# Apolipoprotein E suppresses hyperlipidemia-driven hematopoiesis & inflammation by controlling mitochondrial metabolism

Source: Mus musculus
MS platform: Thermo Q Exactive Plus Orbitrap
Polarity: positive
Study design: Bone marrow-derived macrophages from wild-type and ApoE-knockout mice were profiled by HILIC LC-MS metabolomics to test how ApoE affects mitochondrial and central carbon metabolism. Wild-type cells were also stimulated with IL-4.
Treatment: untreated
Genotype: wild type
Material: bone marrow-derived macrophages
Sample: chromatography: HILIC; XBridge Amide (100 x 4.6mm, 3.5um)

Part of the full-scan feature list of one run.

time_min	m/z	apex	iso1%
12.57	120.0656	6.4e5	-
12.57	190.1074	6.1e5	-
12.57	382.8368	4.8e5	-
12.57	310.1133	3.8e5	-
12.57	224.9917	3.8e5	-
12.57	291.1187	3.6e5	-
12.57	398.8108	2.5e5	-
12.57	243.1339	2.2e5	-
12.57	264.8839	2.1e5	-
12.57	300.8437	2.0e5	-
12.57	252.1443	1.9e5	-
12.57	292.1027	1.5e5	-
12.57	303.9143	1.5e5	-
12.57	404.8185	1.3e5	-
12.57	502.7862	1.3e5	-
12.57	274.0923	1.2e5	-
12.57	364.1420	1.2e5	-
12.57	84.0444	1.1e5	-
12.57	408.1794	1.1e5	-
12.57	296.0976	1.1e5	-
12.57	280.8587	1.1e5	-
12.57	193.1183	1.0e5	-
12.57	146.1176	7.7e4	-
12.57	152.0707	7.4e4	-
12.57	420.7933	7.2e4	-
12.57	139.0503	7.2e4	-
12.57	274.9595	7.0e4	-
12.57	338.1456	6.6e4	-
12.57	280.1214	6.1e4	-
12.57	222.0797	6.0e4	-
12.57	226.1074	5.6e4	-
12.57	129.0659	5.3e4	-
12.57	142.0864	4.7e4	-
12.60	293.0979	1.6e6	12
12.60	137.9832	1.5e6	-
12.60	252.9772	1.2e6	-
12.60	278.8618	9.4e5	-
12.60	199.9391	3.3e5	-
12.60	240.9060	2.7e5	-
12.60	273.9066	2.6e5	-
12.60	144.9344	2.5e5	-
12.60	377.8816	2.3e5	-
12.60	153.9572	2.1e5	-
12.60	259.9284	1.7e5	-
12.60	180.0879	1.7e5	-
12.60	312.1555	1.7e5	-
12.60	179.0097	1.6e5	-
12.60	162.1125	1.6e5	-
12.60	372.9260	1.6e5	-
12.60	260.0014	1.4e5	-
12.60	174.8865	1.4e5	-
12.60	294.8357	1.2e5	-
12.60	160.9109	1.1e5	-
12.60	256.8800	9.9e4	-
12.60	492.8761	9.6e4	-
12.60	497.8311	8.0e4	-
12.60	244.0237	7.7e4	-
12.60	344.2277	6.8e4	-
12.60	281.9331	6.8e4	-
12.60	259.9515	6.3e4	-
12.60	300.2168	5.7e4	-
12.63	133.0278	9.2e5	-
12.63	248.0218	3.9e5	-
12.63	235.9505	2.4e5	-
12.63	254.9730	1.0e5	-
12.63	230.9952	8.2e4	-
12.63	302.0634	7.9e4	-
12.63	218.9745	5.6e4	-
12.66	290.0203	7.9e5	-
12.66	331.9922	4.4e5	-
12.66	337.1426	4.3e5	-
12.66	473.9234	4.3e5	-
12.66	294.1547	2.7e5	-
12.66	451.9416	1.7e5	-
12.66	266.1056	1.7e5	-
12.66	489.8978	1.4e5	-
12.66	284.0800	1.2e5	-
12.66	428.1762	1.0e5	-
12.66	189.0578	7.7e4	-
12.66	84.0573	6.6e4	-
12.66	148.0968	6.1e4	-
12.66	204.1230	6.0e4	-
12.66	388.2539	5.5e4	-
12.66	189.1233	5.2e4	-
12.66	176.0919	5.1e4	-
12.69	312.0023	5.2e5	-
12.69	248.0350	4.3e5	-
12.69	369.9481	4.1e5	-
12.69	278.1056	3.4e5	-
12.69	397.1448	2.5e5	-
12.69	270.0962	1.6e5	-
12.69	212.0273	1.4e5	-
12.69	190.1437	1.3e5	-
12.69	275.9914	1.1e5	-
12.69	381.1685	9.0e4	-
12.69	198.0528	8.5e4	-
12.69	184.0734	6.7e4	-
12.72	156.0768	1.4e6	6
12.72	213.0403	8.8e5	-
12.72	447.0672	6.8e5	13
